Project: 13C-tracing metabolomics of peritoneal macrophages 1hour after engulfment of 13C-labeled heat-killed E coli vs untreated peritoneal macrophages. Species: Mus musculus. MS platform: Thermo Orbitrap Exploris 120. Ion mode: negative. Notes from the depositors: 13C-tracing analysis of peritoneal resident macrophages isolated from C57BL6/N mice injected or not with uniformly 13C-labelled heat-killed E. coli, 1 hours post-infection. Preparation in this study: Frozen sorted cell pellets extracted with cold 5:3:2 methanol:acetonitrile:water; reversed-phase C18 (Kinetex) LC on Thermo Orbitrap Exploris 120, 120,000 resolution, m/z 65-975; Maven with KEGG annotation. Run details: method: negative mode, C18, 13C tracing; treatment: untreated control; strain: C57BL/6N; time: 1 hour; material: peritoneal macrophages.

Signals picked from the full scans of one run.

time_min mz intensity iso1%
0.73 142.020 2.2e6 -
0.74 116.929 1.4e6 -
0.74 162.960 1.0e6 -
0.75 145.963 2.9e6 -
0.75 96.970 1.1e6 -
0.77 116.929 1.7e6 -
0.78 194.906 1.2e6 -
0.87 116.929 1.9e6 -
0.91 116.929 1.9e6 -
0.91 234.976 1.0e6 -
0.93 116.929 2.0e6 -
0.97 217.003 1.7e6 -
0.97 234.976 1.2e6 -
0.99 145.963 2.7e6 -
0.99 116.929 1.9e6 -
1.02 116.929 1.9e6 -
1.04 116.929 1.9e6 -
1.04 234.976 1.2e6 -
1.06 116.929 1.9e6 -
1.06 217.003 1.5e6 -
1.11 141.017 1.6e6 -
1.11 234.976 1.3e6 -
1.12 116.929 1.8e6 -
1.17 234.976 1.5e6 -
1.19 116.929 1.7e6 -
1.19 141.017 1.6e6 -
1.20 145.963 2.8e6 -
1.20 116.929 1.7e6 -
1.22 217.003 2.4e6 -
1.22 235.974 3.2e6 1
1.22 234.976 2.8e6 4
1.24 234.976 2.4e6 -
1.24 217.003 1.9e6 -
1.25 116.929 1.6e6 -
1.29 116.929 1.7e6 -
1.32 141.017 1.7e6 -
1.36 217.003 1.1e6 -
1.37 145.963 2.7e6 -
1.38 141.017 1.5e6 -
1.40 234.976 2.0e6 -
1.40 141.017 1.6e6 -
1.45 234.976 1.8e6 -
1.46 141.017 1.6e6 -
1.53 116.929 1.6e6 -
1.53 141.017 1.5e6 -
1.53 234.976 1.9e6 -
1.57 116.929 1.6e6 -
1.58 217.003 9.9e5 -
1.59 141.017 1.7e6 -
1.60 116.929 1.6e6 -
1.61 116.929 1.5e6 -
1.64 141.017 2.0e6 -
1.65 234.976 2.0e6 -
1.65 217.003 1.1e6 -
1.67 187.098 1.4e6 8
1.68 234.976 2.0e6 -
1.69 116.929 1.6e6 -
1.70 273.098 2.9e6 14
1.71 259.119 1.8e6 13
1.71 103.040 1.2e6 5
1.72 116.929 1.9e6 -
1.72 234.976 1.8e6 -
1.72 215.092 1.4e6 10
1.73 171.103 5.7e6 10
1.73 207.012 1.1e6 -
1.74 168.989 3.4e6 -
1.74 221.082 2.8e6 24
1.74 333.092 2.1e6 -
1.74 212.979 1.7e6 -
1.74 192.049 1.7e6 10
1.74 215.129 1.1e6 10
1.74 173.118 1.7e6 10
1.75 257.139 1.6e6 14
1.76 201.077 1.3e6 -
1.76 236.096 1.6e6 -
1.76 273.134 1.5e6 15
1.76 287.114 1.4e6 18
1.77 241.072 3.1e6 24
1.77 185.118 2.7e6 11
1.77 345.156 2.0e6 18
1.77 221.121 3.3e6 -
1.77 187.134 2.7e6 11
1.77 447.187 1.7e6 23
1.78 248.080 1.9e7 25
1.78 497.168 2.6e6 23
1.78 281.143 1.9e6 12
1.78 249.078 1.7e6 23
1.78 389.182 1.3e6 17
1.78 289.129 1.2e6 16
1.78 333.156 1.0e6 20
1.78 303.145 1.3e6 15
1.78 375.166 1.0e6 18
1.78 331.140 4.8e6 15
1.78 185.082 3.3e6 11
1.78 279.127 2.7e6 12
1.78 255.088 1.8e6 22
1.78 319.140 1.3e6 15
1.78 227.129 1.3e6 13
1.78 243.124 1.3e6 16
1.78 251.096 1.2e6 -
1.79 257.103 3.8e6 13
1.79 329.161 3.4e6 19
1.79 271.119 3.0e6 14
1.79 317.124 2.2e6 16
1.79 87.009 1.9e6 -
1.80 241.108 2.5e6 13
1.80 299.045 1.9e6 6
1.80 363.166 9.8e5 15
1.80 239.078 2.7e7 8
1.80 299.099 1.0e7 7
1.80 285.083 4.5e6 8
1.80 317.161 4.3e6 15
1.80 387.202 2.4e6 19
1.81 259.155 2.7e6 16
1.82 240.077 2.8e6 13
1.82 426.968 1.2e6 -
1.82 243.160 1.1e6 -
1.82 221.121 8.0e6 -
1.82 116.929 6.1e6 -
1.82 343.140 1.3e6 21
1.82 375.202 1.2e6 20
1.83 275.054 2.0e6 -
1.83 215.092 4.5e6 12
1.83 283.119 1.0e6 -
1.83 533.224 5.2e6 27
1.83 317.197 1.7e6 18
1.83 357.156 9.9e5 19
1.84 141.017 3.7e6 -
1.84 359.171 1.2e6 21
1.84 431.229 1.1e6 25
1.84 313.129 1.5e6 18
1.84 253.108 1.0e6 -
1.85 373.187 1.5e6 22
1.86 165.041 1.5e6 -
1.86 315.145 2.1e6 17
1.86 301.129 1.9e6 17
1.86 287.150 1.1e6 15
1.87 283.137 1.5e6 12
1.87 242.176 1.1e7 13
1.87 619.261 3.0e6 28
1.87 361.187 1.2e6 -
1.87 187.134 1.1e6 -
1.87 301.166 1.0e6 13
1.87 207.106 9.8e5 -
1.88 277.184 1.9e6 13
1.88 315.181 1.9e6 16
1.88 201.150 1.2e6 -
1.88 309.153 1.1e6 -
1.89 347.151 1.9e6 -
1.89 397.078 1.5e6 -
1.89 265.148 9.0e8 13
1.89 531.303 2.6e7 27
1.89 365.073 1.4e7 15
1.89 145.963 3.9e6 -
1.89 66.287 3.1e6 -
1.89 79.957 1.5e6 -
1.89 96.960 1.3e6 -
1.89 96.959 1.1e6 -
1.89 78.919 1.0e6 -
1.90 297.153 9.3e7 16
1.90 221.121 1.3e7 10
1.90 202.079 7.5e6 17
1.90 553.285 3.6e6 27
1.90 563.308 3.4e6 32
1.90 237.098 1.1e6 -
1.91 291.200 1.2e6 -
1.91 241.145 1.2e6 -
1.91 116.929 3.1e6 -
1.91 577.324 2.2e6 44
1.91 705.298 1.5e6 -
1.91 282.208 1.2e6 -
1.91 253.145 1.0e6 -
1.92 243.160 1.6e6 -
1.92 323.169 1.3e6 27
1.92 311.169 2.9e8 18
1.92 411.094 5.4e6 18
1.92 623.345 5.0e6 35
1.92 134.895 4.8e6 -
1.92 279.164 4.4e6 11
1.92 393.172 1.6e6 -
1.92 331.176 1.4e6 -
1.92 645.327 1.3e6 32
1.92 183.012 9.8e5 -
1.92 213.150 6.6e6 -
1.92 309.174 6.2e6 13
1.93 145.963 3.0e6 -
1.93 141.017 2.4e6 -
1.93 637.360 1.6e6 41
1.94 353.200 4.0e6 17
1.94 134.895 3.2e6 -
1.94 554.346 2.8e6 30
1.94 397.227 1.9e6 25
1.94 791.334 1.2e6 30
1.95 325.184 2.1e8 19
1.95 293.179 6.9e6 16
1.95 215.165 5.2e6 11
1.95 651.376 3.3e6 39
1.95 425.110 3.2e6 21
1.95 299.186 1.4e6 17
1.95 407.187 1.1e6 23
